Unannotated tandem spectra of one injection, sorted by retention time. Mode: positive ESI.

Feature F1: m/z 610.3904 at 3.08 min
610.3901 (65), 608.3851 (999), 592.3612 (108), 591.3586 (445), 221.1373 (30), 177.1116 (108), 133.0853 (259), 89.0586 (243)

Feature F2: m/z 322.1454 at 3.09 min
322.1462 (999), 300.1316 (35), 277.0956 (32), 251.0792 (61), 249.1163 (50), 235.0888 (33), 233.0705 (54), 227.1033 (79), 225.0840 (47), 207.0516 (35), 205.0943 (39), 203.0791 (58), 199.1328 (31), 190.0688 (53), 183.0777 (56), 181.0650 (59), 181.0300 (42), 168.0537 (106), 161.0658 (33), 152.0592 (50), 133.0872 (32), 103.0397 (68)

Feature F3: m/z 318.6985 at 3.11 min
221.1379 (73), 199.1261 (36), 177.1120 (352), 164.1047 (65), 155.0987 (209), 146.0942 (116), 134.0893 (44), 133.0855 (877), 124.0801 (195), 111.0730 (45), 107.0684 (38), 102.0668 (181), 89.0587 (999), 87.0430 (46), 80.0534 (164)

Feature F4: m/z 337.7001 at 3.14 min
329.6918 (86), 329.1871 (327), 321.1218 (91), 315.1574 (317), 293.1445 (126), 277.0946 (220), 262.1232 (81), 251.0789 (261), 240.1102 (82), 233.0700 (144), 232.1313 (131), 221.1366 (94), 218.1015 (103), 210.1129 (283), 207.0537 (289), 188.1023 (492), 177.1110 (248), 166.0896 (568), 163.0271 (102), 144.0772 (474), 133.0852 (517), 89.0582 (999)

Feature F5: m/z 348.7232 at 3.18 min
347.1683 (85), 340.7122 (61), 340.2105 (170), 265.1625 (53), 243.1505 (60), 221.1388 (228), 199.1251 (221), 178.1147 (40), 177.1120 (634), 166.0904 (50), 164.1026 (42), 155.0992 (274), 146.0941 (95), 144.0766 (48), 134.0880 (54), 133.0851 (972), 124.0806 (110), 102.0666 (112), 90.0619 (44), 89.0585 (999), 87.0431 (48), 80.0530 (69)

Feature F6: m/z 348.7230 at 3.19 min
347.1700 (71), 340.7108 (83), 340.2091 (220), 265.1652 (59), 243.1535 (96), 221.1384 (270), 199.1250 (260), 178.1142 (36), 177.1115 (724), 175.0955 (41), 166.0897 (57), 164.1035 (50), 155.0986 (323), 146.0938 (74), 144.0771 (79), 134.0883 (37), 133.0856 (967), 124.0799 (174), 102.0670 (127), 89.0586 (999), 87.0429 (47), 80.0536 (97)

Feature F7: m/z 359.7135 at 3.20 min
351.6992 (69), 351.2010 (405), 341.2148 (49), 340.7133 (122), 340.2081 (92), 337.1696 (61), 329.1849 (48), 277.0945 (77), 254.1431 (81), 240.1139 (62), 233.0706 (85), 232.1283 (122), 221.1377 (108), 210.1155 (199), 189.0426 (72), 188.1031 (358), 177.1105 (317), 166.0893 (440), 144.0770 (343), 134.0894 (56), 133.0847 (570), 89.0588 (999)

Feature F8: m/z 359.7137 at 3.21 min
352.2065 (48), 351.7025 (93), 351.2010 (405), 340.7127 (102), 337.1700 (136), 283.1741 (68), 265.1653 (51), 251.0801 (49), 232.1288 (173), 221.1336 (66), 217.1039 (60), 210.1158 (193), 207.0519 (49), 199.1255 (58), 188.1034 (373), 177.1114 (215), 166.0904 (311), 144.0775 (314), 133.0846 (623), 103.0368 (79), 89.0585 (999), 87.0426 (88)

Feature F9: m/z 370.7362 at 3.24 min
369.1809 (171), 362.7235 (47), 362.2227 (202), 340.2090 (44), 265.1636 (82), 243.1506 (113), 221.1383 (285), 199.1254 (243), 178.1146 (43), 177.1119 (613), 164.1039 (49), 155.0989 (285), 146.0937 (69), 144.0765 (48), 134.0890 (47), 133.0851 (999), 124.0801 (130), 107.0692 (44), 102.0661 (76), 89.0585 (992), 87.0426 (61), 80.0535 (66)

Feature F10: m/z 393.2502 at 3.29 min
391.6984 (101), 391.1952 (383), 384.2383 (116), 265.1642 (53), 243.1518 (99), 221.1384 (268), 199.1258 (241), 188.1027 (71), 177.1121 (670), 175.0951 (57), 166.0899 (92), 164.1028 (54), 155.0989 (248), 134.0897 (58), 133.0850 (999), 131.0694 (63), 124.0802 (131), 107.0678 (54), 102.0665 (108), 89.0584 (911), 87.0422 (117), 80.0534 (86)

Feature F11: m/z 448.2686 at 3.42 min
439.7570 (206), 439.2552 (577), 437.2776 (132), 429.2692 (71), 428.7661 (179), 428.2609 (73), 417.2452 (78), 298.1682 (71), 276.1549 (86), 254.1429 (149), 243.1539 (111), 232.1293 (244), 221.1393 (164), 210.1158 (259), 188.1041 (330), 177.1112 (428), 166.0895 (275), 155.0993 (97), 144.0750 (168), 133.0853 (773), 90.0623 (75), 89.0586 (999)

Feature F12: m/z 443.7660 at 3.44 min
442.2098 (121), 437.2745 (161), 436.7715 (343), 428.7577 (116), 428.2637 (434), 287.1810 (73), 265.1672 (186), 243.1499 (91), 221.1404 (347), 199.1260 (238), 177.1127 (629), 166.0892 (79), 155.1005 (141), 133.0855 (999), 124.0779 (69), 103.0742 (84), 103.0379 (416), 102.0669 (114), 90.0621 (75), 89.0581 (847), 87.0427 (192), 80.0538 (92)

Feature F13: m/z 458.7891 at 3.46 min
458.7879 (57), 457.2361 (124), 450.7769 (74), 450.2737 (211), 265.1656 (147), 243.1505 (163), 221.1390 (364), 199.1249 (231), 188.1021 (53), 177.1110 (751), 175.0949 (53), 166.0893 (121), 155.0999 (140), 146.0936 (66), 144.0765 (54), 134.0874 (80), 133.0852 (999), 131.0687 (51), 124.0796 (96), 102.0667 (71), 89.0584 (958), 87.0420 (102)

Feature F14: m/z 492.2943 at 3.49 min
492.2943 (133), 484.2857 (98), 483.7804 (242), 483.2796 (401), 481.3019 (195), 480.8021 (195), 472.7902 (111), 472.2911 (173), 276.1548 (88), 254.1436 (136), 232.1290 (200), 221.1370 (172), 210.1168 (188), 199.1267 (119), 188.1037 (289), 177.1113 (584), 166.0900 (231), 144.0761 (92), 134.0889 (92), 133.0848 (835), 89.0588 (999), 87.0424 (157)

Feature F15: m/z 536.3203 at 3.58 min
536.3166 (282), 533.8384 (128), 528.3118 (123), 527.8066 (373), 527.3053 (531), 525.8336 (110), 525.3327 (279), 524.8281 (340), 516.3187 (219), 276.1558 (112), 254.1422 (188), 243.1521 (160), 232.1309 (190), 221.1380 (258), 210.1170 (153), 199.1256 (136), 188.1039 (228), 177.1120 (530), 166.0905 (242), 144.0779 (173), 133.0853 (999), 89.0585 (958)

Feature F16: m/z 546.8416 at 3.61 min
546.8442 (183), 545.2858 (199), 538.3251 (116), 353.2146 (65), 295.6928 (86), 265.1669 (195), 254.1414 (84), 243.1496 (126), 232.1288 (89), 221.1394 (394), 219.1215 (75), 199.1261 (206), 188.1030 (85), 178.1148 (108), 177.1125 (546), 133.0848 (999), 131.0699 (70), 124.0792 (76), 117.0884 (67), 89.0589 (769), 87.0427 (121), 80.0530 (145)

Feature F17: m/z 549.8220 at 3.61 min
547.3393 (81), 546.8386 (54), 538.3242 (59), 265.1631 (95), 254.1456 (78), 243.1512 (86), 232.1304 (62), 221.1383 (282), 210.1176 (111), 199.1233 (122), 188.1033 (99), 178.1134 (50), 177.1117 (436), 166.0897 (186), 155.0981 (72), 144.0768 (45), 134.0896 (98), 133.0850 (999), 124.0785 (71), 90.0620 (67), 89.0588 (906), 87.0423 (97)

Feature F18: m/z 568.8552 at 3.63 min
568.8580 (178), 567.2975 (301), 560.8361 (92), 560.3398 (79), 397.2437 (74), 309.1894 (79), 265.1645 (110), 243.1497 (236), 221.1381 (403), 210.1169 (118), 199.1242 (167), 188.1023 (62), 178.1152 (56), 177.1115 (538), 166.0917 (96), 155.1002 (120), 133.0850 (999), 131.0709 (81), 117.0897 (85), 102.0656 (75), 89.0582 (898), 87.0424 (176)

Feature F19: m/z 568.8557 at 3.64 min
568.8580 (169), 567.3010 (261), 560.8427 (59), 560.3423 (141), 353.2162 (94), 309.1896 (57), 295.6906 (69), 265.1638 (80), 254.1419 (75), 243.1502 (252), 232.1284 (59), 221.1384 (415), 210.1148 (69), 199.1273 (142), 188.1024 (112), 177.1111 (580), 166.0901 (64), 155.0994 (87), 144.0765 (104), 133.0851 (999), 131.0689 (92), 89.0587 (804)

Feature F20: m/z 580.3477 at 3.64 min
580.3484 (485), 578.3712 (116), 577.8724 (323), 577.3671 (394), 572.3312 (169), 571.8309 (323), 571.3339 (425), 569.8558 (185), 569.3589 (356), 568.8543 (593), 560.3477 (116), 276.1591 (110), 243.1485 (131), 232.1286 (125), 221.1387 (334), 210.1183 (146), 177.1110 (629), 166.0899 (168), 144.0760 (119), 133.0856 (999), 89.0589 (784), 87.0415 (107)

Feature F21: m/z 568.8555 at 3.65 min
568.8548 (133), 567.3005 (248), 265.1645 (135), 254.1469 (63), 243.1519 (119), 230.1522 (65), 221.1384 (207), 210.1166 (124), 199.1272 (115), 188.1035 (77), 177.1108 (519), 166.0898 (108), 155.0987 (129), 134.0895 (66), 133.0849 (999), 131.0685 (86), 124.0819 (58), 103.0363 (52), 102.0669 (86), 89.0588 (651), 87.0420 (97), 80.0546 (72)

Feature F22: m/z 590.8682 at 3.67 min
590.8707 (210), 589.3153 (261), 582.8596 (62), 582.3549 (122), 397.2434 (78), 309.1934 (64), 295.6920 (59), 265.1683 (106), 243.1527 (210), 232.1286 (56), 230.1566 (63), 221.1379 (358), 199.1257 (164), 188.1032 (90), 177.1119 (597), 155.1001 (65), 144.0775 (63), 134.0902 (84), 133.0855 (970), 124.0828 (109), 89.0586 (999), 87.0426 (125)

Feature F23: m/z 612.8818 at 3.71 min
612.8804 (336), 611.3286 (332), 609.8508 (64), 609.3518 (84), 604.3647 (106), 298.1689 (66), 295.6914 (71), 283.1709 (63), 276.1541 (70), 265.1652 (158), 254.1439 (56), 243.1510 (182), 221.1386 (257), 199.1268 (187), 178.1153 (77), 177.1118 (579), 133.0845 (990), 124.0812 (133), 102.0669 (137), 89.0587 (999), 87.0426 (75), 80.0537 (83)

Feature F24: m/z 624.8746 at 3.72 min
624.8729 (80), 623.3443 (51), 623.0320 (160), 622.3953 (63), 622.0293 (999), 621.8975 (138), 621.3922 (109), 615.8571 (83), 615.3601 (121), 613.8857 (46), 613.3853 (119), 612.8811 (94), 540.0048 (74), 265.1629 (50), 221.1396 (89), 210.1183 (35), 177.1119 (201), 144.0771 (37), 133.0849 (350), 131.0694 (35), 124.0801 (52), 89.0586 (267)

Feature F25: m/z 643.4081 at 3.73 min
643.4097 (999), 638.3730 (46), 637.8755 (91), 637.3741 (250), 635.9009 (149), 635.3976 (324), 634.8942 (633), 626.3819 (44), 317.7021 (48), 295.6911 (64), 254.1373 (46), 243.1548 (55), 232.1298 (72), 221.1374 (129), 177.1120 (255), 166.0885 (45), 134.0892 (48), 133.0853 (601), 131.0721 (47), 124.0799 (52), 89.0586 (495), 87.0416 (53)

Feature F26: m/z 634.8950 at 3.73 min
634.8936 (293), 633.3420 (203), 632.3595 (89), 626.8873 (99), 626.3787 (112), 623.3489 (74), 295.6872 (88), 265.1654 (109), 243.1474 (121), 221.1378 (161), 199.1281 (70), 188.1040 (125), 177.1105 (605), 175.0948 (90), 166.0879 (92), 155.0969 (79), 133.0853 (999), 124.0806 (139), 102.0672 (105), 89.0591 (592), 87.0422 (100), 80.0540 (80)

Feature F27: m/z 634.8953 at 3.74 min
634.8952 (229), 633.3386 (176), 632.3854 (70), 631.8784 (90), 631.3672 (160), 626.3823 (88), 441.2735 (64), 295.6945 (70), 265.1631 (123), 243.1570 (155), 232.1306 (79), 221.1403 (257), 199.1285 (100), 177.1115 (445), 133.0850 (999), 131.0693 (76), 124.0804 (85), 117.0927 (102), 107.0669 (65), 102.0649 (73), 89.0583 (681), 87.0425 (175)

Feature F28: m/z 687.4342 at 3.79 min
687.4342 (999), 682.3870 (42), 681.8998 (105), 681.3929 (117), 679.9233 (153), 679.4216 (292), 678.9180 (481), 317.7067 (52), 295.6914 (52), 265.1620 (92), 243.1566 (45), 232.1288 (42), 221.1405 (69), 199.1272 (76), 188.1015 (41), 177.1110 (234), 166.0897 (54), 133.0856 (437), 131.0710 (51), 102.0650 (54), 89.0579 (313), 87.0426 (76)

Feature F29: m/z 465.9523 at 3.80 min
276.1561 (86), 265.1651 (161), 263.1409 (62), 254.1430 (81), 243.1578 (107), 232.1273 (91), 221.1362 (230), 210.1174 (142), 199.1257 (172), 188.1020 (125), 177.1117 (638), 168.1102 (74), 166.0911 (162), 155.0994 (123), 146.0944 (158), 144.0747 (216), 134.0898 (85), 133.0853 (679), 124.0811 (282), 102.0635 (67), 89.0589 (999), 87.0416 (98)

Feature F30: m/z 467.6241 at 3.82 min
243.1485 (61), 221.1401 (134), 215.1275 (315), 210.1168 (100), 199.1237 (128), 188.1046 (143), 178.1162 (65), 177.1122 (614), 168.1080 (85), 166.0898 (146), 155.0987 (176), 146.0921 (91), 144.0787 (108), 134.0900 (53), 133.0850 (999), 124.0799 (305), 111.0714 (71), 102.0676 (181), 90.0619 (55), 89.0589 (663), 87.0423 (76), 80.0546 (87)

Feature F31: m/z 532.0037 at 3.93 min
526.3293 (63), 287.1695 (67), 265.1660 (114), 221.1391 (287), 210.1216 (118), 199.1260 (225), 188.1004 (101), 177.1122 (465), 168.1076 (63), 166.0913 (150), 155.1000 (201), 146.0944 (109), 144.0785 (109), 134.0859 (60), 133.0852 (999), 131.0673 (69), 124.0798 (173), 117.0919 (78), 102.0669 (262), 89.0578 (896), 87.0432 (144), 80.0554 (71)

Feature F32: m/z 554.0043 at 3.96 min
548.6617 (96), 548.3311 (76), 309.1856 (98), 265.1639 (131), 254.1371 (128), 243.1468 (98), 232.1303 (144), 222.1411 (78), 221.1385 (438), 215.1267 (155), 210.1120 (94), 199.1236 (175), 188.1015 (153), 177.1108 (606), 166.0910 (108), 155.0993 (241), 146.0938 (169), 133.0852 (999), 131.0688 (76), 124.0801 (260), 89.0587 (954), 87.0419 (214)

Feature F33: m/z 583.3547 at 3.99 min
567.3403 (159), 559.1881 (120), 283.1735 (98), 265.1636 (94), 254.1431 (115), 243.1507 (191), 221.1384 (286), 215.1265 (356), 210.1180 (151), 199.1257 (167), 190.1222 (91), 188.0999 (108), 177.1125 (569), 166.0887 (95), 144.0765 (97), 133.0855 (999), 131.0685 (89), 124.0792 (186), 102.0671 (97), 89.0578 (790), 87.0426 (127), 80.0533 (112)

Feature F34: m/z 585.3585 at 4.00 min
583.3644 (130), 577.6771 (72), 567.3397 (132), 347.2040 (74), 265.1660 (103), 243.1528 (163), 232.1279 (87), 221.1374 (398), 215.1263 (444), 210.1159 (78), 199.1240 (157), 188.1029 (199), 177.1130 (614), 155.0998 (136), 144.0784 (81), 133.0852 (999), 124.0804 (126), 113.0572 (84), 103.0379 (91), 102.0670 (149), 89.0578 (801), 87.0408 (82)

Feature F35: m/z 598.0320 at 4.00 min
598.0341 (166), 592.3556 (217), 590.7093 (140), 295.6909 (128), 265.1660 (176), 243.1502 (120), 221.1348 (285), 215.1277 (455), 210.1181 (242), 199.1253 (271), 188.1028 (140), 177.1121 (602), 177.0892 (120), 166.0898 (166), 155.0996 (122), 133.0848 (918), 124.0793 (222), 117.0895 (139), 102.0684 (108), 90.0644 (112), 89.0581 (999), 87.0429 (138)

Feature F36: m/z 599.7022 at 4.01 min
598.0314 (100), 592.3532 (142), 585.3629 (109), 265.1661 (139), 254.1423 (135), 243.1497 (241), 221.1376 (364), 215.1262 (359), 210.1181 (137), 199.1240 (133), 190.1230 (120), 188.1029 (217), 177.1115 (778), 166.0898 (153), 155.0993 (172), 144.0751 (126), 133.0849 (999), 124.0816 (134), 117.0894 (108), 102.0657 (107), 89.0582 (742), 87.0422 (102)

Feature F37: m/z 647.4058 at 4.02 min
647.4064 (321), 630.3783 (34), 629.3776 (173), 611.3739 (114), 391.2253 (31), 353.2224 (36), 347.2069 (51), 305.1890 (31), 303.1816 (166), 265.1615 (42), 260.1514 (54), 259.1520 (220), 242.1506 (33), 241.1409 (67), 216.1318 (121), 215.1273 (999), 197.1151 (65), 177.1119 (62), 133.0853 (131), 89.0582 (136), 87.0428 (41)

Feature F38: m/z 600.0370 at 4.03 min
594.3467 (91), 592.3583 (113), 349.1817 (91), 309.1838 (96), 283.1742 (175), 265.1623 (136), 252.1655 (90), 243.1515 (186), 221.1385 (290), 215.1273 (288), 210.1168 (103), 199.1270 (118), 188.1004 (89), 177.1120 (762), 166.0843 (136), 133.0848 (999), 131.0729 (111), 124.0806 (159), 103.0370 (120), 102.0664 (132), 89.0583 (613), 87.0425 (165)

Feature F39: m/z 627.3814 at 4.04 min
627.3809 (84), 625.7256 (89), 624.0194 (117), 622.0523 (89), 265.1670 (170), 243.1529 (101), 221.1398 (486), 215.1312 (174), 210.1179 (85), 199.1257 (119), 188.1021 (135), 177.1118 (595), 175.0930 (85), 168.1056 (86), 166.0897 (140), 155.0995 (122), 146.0933 (127), 144.0764 (122), 133.0851 (999), 124.0810 (111), 102.0667 (122), 89.0577 (660)

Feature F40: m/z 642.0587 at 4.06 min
636.7097 (103), 636.3763 (114), 309.1898 (79), 276.1572 (73), 265.1617 (97), 256.1673 (99), 243.1547 (88), 221.1364 (339), 215.1275 (125), 210.1159 (119), 199.1266 (65), 178.1095 (86), 177.1102 (380), 155.0974 (149), 146.0947 (221), 134.0907 (94), 133.0856 (999), 124.0803 (141), 117.0890 (143), 102.0670 (84), 89.0578 (701), 87.0426 (183)

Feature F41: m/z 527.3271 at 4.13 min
525.2705 (151), 511.3111 (156), 254.1447 (100), 243.1514 (221), 229.1419 (268), 221.1376 (445), 210.1206 (280), 188.1031 (187), 177.1113 (731), 166.0913 (221), 155.1009 (129), 146.0927 (264), 144.0774 (127), 134.0868 (136), 133.0842 (999), 124.0804 (237), 117.0900 (120), 102.0683 (364), 90.0617 (173), 89.0577 (930), 87.0435 (130), 80.0551 (369)

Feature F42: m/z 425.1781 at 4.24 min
425.1726 (999), 423.1813 (177), 409.2864 (115), 391.2702 (194), 370.2364 (115), 367.1898 (104), 365.1527 (211), 351.2204 (98), 342.2548 (104), 339.2241 (104), 305.1359 (121), 291.1801 (98), 288.1389 (98), 286.1869 (121), 278.1753 (104), 227.0970 (118), 213.1472 (138), 205.0843 (127), 192.0445 (107), 175.1313 (152), 121.0994 (104), 117.0762 (104)

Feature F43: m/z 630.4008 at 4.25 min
630.4053 (511), 627.3118 (86), 621.8724 (115), 613.3788 (102), 595.3746 (80), 333.2050 (83), 331.2024 (81), 309.1892 (99), 307.8524 (77), 267.1484 (84), 265.1940 (77), 221.1378 (286), 200.1335 (137), 199.1322 (999), 177.1126 (371), 155.1017 (108), 142.0899 (110), 133.0870 (681), 124.0819 (188), 102.0664 (176), 89.0591 (458), 87.0422 (124)

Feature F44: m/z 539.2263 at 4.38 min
539.2279 (999), 537.2979 (92), 536.3134 (241), 536.2211 (57), 525.3555 (60), 487.2135 (42), 480.2012 (46), 479.2043 (60), 471.1031 (52), 459.3144 (47), 353.1591 (44), 287.2654 (65), 254.1463 (54), 243.1513 (58), 190.0965 (42), 177.1109 (71), 166.0897 (118), 146.0941 (113), 124.0802 (103), 119.0917 (52), 102.0678 (47), 89.0559 (128)

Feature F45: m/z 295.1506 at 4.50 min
295.1482 (999), 272.1626 (82), 271.1462 (56), 264.1187 (58), 249.1208 (56), 235.1336 (58), 231.1833 (56), 215.1266 (67), 205.0961 (60), 198.1404 (51), 191.1448 (58), 171.1370 (82), 166.1239 (63), 163.0608 (69), 159.0658 (67), 153.1194 (63), 136.0868 (71), 119.0784 (49), 109.0582 (58), 107.0849 (51), 95.0840 (54), 95.0490 (62)

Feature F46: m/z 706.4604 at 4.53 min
706.4623 (999), 704.4092 (304), 703.4297 (131), 689.4368 (123), 687.2622 (88), 608.7343 (106), 485.1526 (86), 471.2937 (86), 378.0622 (83), 368.0432 (133), 363.1591 (111), 333.1033 (83), 243.1635 (111), 199.1257 (93), 173.1210 (86), 143.1066 (599), 143.0689 (93), 133.0839 (239), 117.0918 (224), 93.0708 (86), 89.0578 (138), 87.0424 (166)

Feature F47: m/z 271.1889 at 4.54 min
271.1875 (999), 269.2519 (89), 248.1273 (128), 239.1055 (73), 237.0824 (147), 237.0218 (77), 230.9568 (105), 189.1619 (54), 148.8972 (67), 143.0783 (96), 114.0523 (115), 105.0705 (57)

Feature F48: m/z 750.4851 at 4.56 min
750.4890 (999), 748.4180 (149), 748.2538 (122), 747.3715 (146), 746.8710 (112), 740.7860 (156), 735.3220 (112), 732.5005 (196), 725.4674 (119), 705.2280 (112), 605.3597 (135), 481.1856 (119), 463.9475 (139), 349.1942 (115), 321.1240 (139), 302.6783 (115), 297.1585 (108), 274.1374 (108), 144.1169 (156), 143.1037 (261), 133.0824 (417), 89.0597 (139)

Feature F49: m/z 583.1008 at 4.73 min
580.3833 (186), 505.2290 (168), 481.2303 (152), 465.1987 (155), 406.2231 (134), 404.2015 (177), 387.7169 (146), 346.1627 (146), 331.1341 (183), 299.1382 (999), 298.8673 (146), 271.1411 (165), 256.1292 (168), 245.1557 (137), 199.1359 (323), 177.1095 (177), 149.1093 (140), 149.0942 (152), 133.0822 (216), 124.0815 (216), 89.0599 (353), 81.0686 (161)

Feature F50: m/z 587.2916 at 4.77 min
587.2872 (999), 585.3358 (45), 585.2844 (55), 585.2484 (94), 527.2423 (51), 499.2346 (49), 454.2332 (56), 441.1741 (41), 393.2011 (57), 377.2275 (43), 320.1828 (39), 300.1433 (149), 299.1390 (719), 256.1238 (45), 239.1149 (104), 225.1850 (54), 212.1294 (38), 183.1402 (47), 171.1371 (62), 133.0844 (80), 95.0480 (51), 89.0580 (46)

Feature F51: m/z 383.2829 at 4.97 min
366.2575 (33), 365.2528 (117), 172.1409 (125), 171.1375 (999)

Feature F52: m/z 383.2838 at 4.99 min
365.2539 (104), 172.1410 (123), 171.1377 (999)

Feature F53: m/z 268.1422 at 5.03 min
268.1427 (999), 253.2401 (120), 252.2251 (83), 251.0876 (349), 233.0718 (166), 230.8688 (83), 225.0607 (94), 207.0575 (198), 205.0917 (249), 197.0402 (80), 196.0801 (177), 187.1134 (103), 181.0726 (106), 181.0412 (106), 179.0649 (69), 171.1347 (180), 163.0267 (238), 161.0640 (177), 151.1420 (72), 136.0445 (109), 126.0424 (106), 117.0412 (97)

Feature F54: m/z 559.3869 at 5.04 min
559.3889 (154), 542.3654 (69), 541.3582 (236), 172.1414 (101), 171.1374 (999), 133.0856 (62), 89.0583 (49)

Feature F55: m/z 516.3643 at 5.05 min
514.3587 (225), 498.3374 (49), 497.3325 (202), 177.1115 (30), 172.1416 (102), 171.1376 (999), 133.0857 (48), 89.0586 (40)

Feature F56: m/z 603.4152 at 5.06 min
603.4153 (172), 586.3864 (53), 585.3851 (144), 172.1417 (119), 171.1376 (999), 133.0852 (66), 89.0589 (57)

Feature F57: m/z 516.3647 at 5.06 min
514.3581 (210), 498.3336 (44), 497.3326 (184), 172.1410 (114), 171.1376 (999), 133.0854 (47), 89.0592 (43)

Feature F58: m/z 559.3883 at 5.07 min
559.3871 (137), 542.3621 (50), 541.3589 (202), 172.1409 (108), 171.1377 (999), 133.0849 (52), 89.0590 (33)

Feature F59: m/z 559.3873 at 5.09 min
559.3895 (109), 542.3625 (62), 541.3583 (182), 172.1415 (129), 171.1375 (999), 133.0850 (55), 89.0589 (58)

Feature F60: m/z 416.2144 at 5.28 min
135.0801 (132), 120.0888 (112), 119.0848 (999)

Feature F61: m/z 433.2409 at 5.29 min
428.1818 (52), 423.1720 (40), 417.2173 (47), 416.2161 (147), 415.3206 (37), 415.2104 (350), 412.1177 (43), 405.1675 (75), 282.1381 (34), 281.1371 (181), 147.0658 (70), 136.0831 (52), 135.0797 (442), 133.0638 (31), 129.0543 (68), 120.0875 (118), 119.0847 (999), 107.0854 (48)

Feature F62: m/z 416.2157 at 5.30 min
391.1465 (43), 135.0787 (170), 120.0873 (112), 119.0844 (999), 91.0533 (40)

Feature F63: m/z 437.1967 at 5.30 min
437.1938 (999), 435.2137 (54), 434.3427 (120), 430.1370 (67), 416.1741 (73), 414.1540 (56), 412.1296 (54), 409.1589 (64), 407.1218 (110), 405.1636 (93), 396.1564 (67), 391.1436 (104), 379.1416 (64), 377.1886 (56), 323.2647 (53), 303.1204 (88), 277.0054 (86), 226.9470 (64), 190.9541 (65), 169.1207 (94), 91.0452 (59), 83.0869 (70)

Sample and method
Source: Homo sapiens
Mass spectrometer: maXis
Study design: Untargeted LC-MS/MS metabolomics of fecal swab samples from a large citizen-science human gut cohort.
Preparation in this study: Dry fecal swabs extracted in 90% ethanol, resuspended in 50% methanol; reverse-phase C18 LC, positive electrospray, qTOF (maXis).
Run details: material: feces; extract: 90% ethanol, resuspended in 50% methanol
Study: AmericanGut3K dataset
